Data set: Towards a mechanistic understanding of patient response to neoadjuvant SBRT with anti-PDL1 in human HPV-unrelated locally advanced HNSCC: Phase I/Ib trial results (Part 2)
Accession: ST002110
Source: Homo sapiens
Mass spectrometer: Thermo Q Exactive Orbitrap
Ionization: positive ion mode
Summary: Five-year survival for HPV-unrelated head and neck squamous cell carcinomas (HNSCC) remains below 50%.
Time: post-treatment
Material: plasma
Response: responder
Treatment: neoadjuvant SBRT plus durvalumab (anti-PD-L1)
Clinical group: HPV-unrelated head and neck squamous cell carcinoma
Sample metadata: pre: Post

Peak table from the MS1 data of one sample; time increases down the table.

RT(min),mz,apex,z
0.27,180.950,2.4e4,-
0.28,226.012,1.4e5,-
0.28,250.147,2.5e4,-
0.28,78.999,2.4e4,-
0.28,217.959,2.1e4,-
0.28,188.997,2.1e4,-
0.28,116.082,2.0e4,-
0.28,151.075,1.9e4,-
0.28,181.993,1.9e4,-
0.28,197.000,1.7e4,-
0.29,145.980,2.1e4,-
0.29,199.999,1.7e4,-
0.29,159.083,1.6e4,-
0.29,243.985,1.7e4,-
0.30,298.894,2.7e4,-
0.30,367.991,1.9e4,-
0.30,147.113,1.7e4,-
0.31,112.520,5.9e4,-
0.32,122.547,9.8e4,-
0.32,156.997,3.2e4,-
0.32,91.028,2.1e4,-
0.32,173.117,2.1e4,-
0.32,195.138,1.9e4,-
0.32,118.065,1.8e4,-
0.32,159.964,1.7e4,-
0.33,110.522,7.6e4,-
0.33,350.015,2.5e4,-
0.33,138.480,2.3e4,-
0.33,100.112,2.1e4,-
0.33,241.216,1.8e4,-
0.33,205.107,1.8e4,-
0.34,223.096,1.7e4,-
0.34,91.054,1.6e4,-
0.34,164.006,2.2e4,-
0.34,135.080,1.8e4,-
0.34,237.955,1.6e4,-
0.35,182.948,2.5e4,-
0.35,151.937,1.7e4,-
0.35,354.012,1.7e4,-
0.36,119.014,1.8e4,-
0.36,101.012,1.7e4,-
0.36,173.080,1.8e4,-
0.37,129.054,2.5e4,-
0.37,203.994,2.4e4,-
0.37,112.076,2.3e4,-
0.37,189.997,2.1e4,-
0.37,97.969,2.1e4,-
0.37,392.287,2.0e4,-
0.37,193.034,1.8e4,-
0.37,165.091,1.7e4,-
0.37,138.055,3.0e4,-
0.37,174.112,1.9e4,-
0.37,307.889,1.8e4,-
0.37,197.000,1.7e4,-
0.37,200.018,1.6e4,-
0.37,216.131,1.6e4,-
0.38,133.930,4.6e4,-
0.38,270.899,2.4e4,-
0.38,166.943,2.3e4,-
0.38,119.957,2.2e4,-
0.38,213.185,2.0e4,-
0.38,76.076,1.9e4,-
0.38,100.024,1.8e4,-
0.38,149.966,1.7e4,-
0.38,237.221,1.6e4,-
0.38,156.102,1.6e4,-
0.39,185.153,2.2e4,-
0.39,129.139,1.9e4,-
0.39,172.018,1.8e4,-
0.39,297.897,1.7e4,-
0.39,133.927,1.7e4,-
0.39,137.079,1.6e4,-
0.39,127.112,2.1e4,-
0.39,234.170,1.9e4,-
0.41,129.054,2.2e4,-
0.42,86.079,1.5e4,-
0.42,96.515,1.5e4,-
0.43,159.964,1.7e4,-
0.43,199.001,1.6e4,-
0.44,87.004,1.9e4,-
0.44,243.985,1.5e4,-
0.44,99.014,5.9e4,-
0.44,157.994,3.0e4,-
0.44,235.169,2.8e4,-
0.44,154.936,2.7e4,-
0.44,158.972,2.6e4,-
0.44,137.964,2.4e4,-
0.44,227.200,2.3e4,-
0.44,101.012,2.2e4,-
0.44,159.084,2.0e4,-
0.44,200.012,1.9e4,-
0.44,164.995,1.9e4,-
0.44,145.980,1.9e4,-
0.44,181.993,1.8e4,-
0.44,91.054,1.4e4,-
0.45,213.023,2.1e4,-
0.45,118.065,2.0e4,-
0.45,75.063,1.8e4,-
0.45,138.980,1.8e4,-
0.45,198.001,1.6e4,-
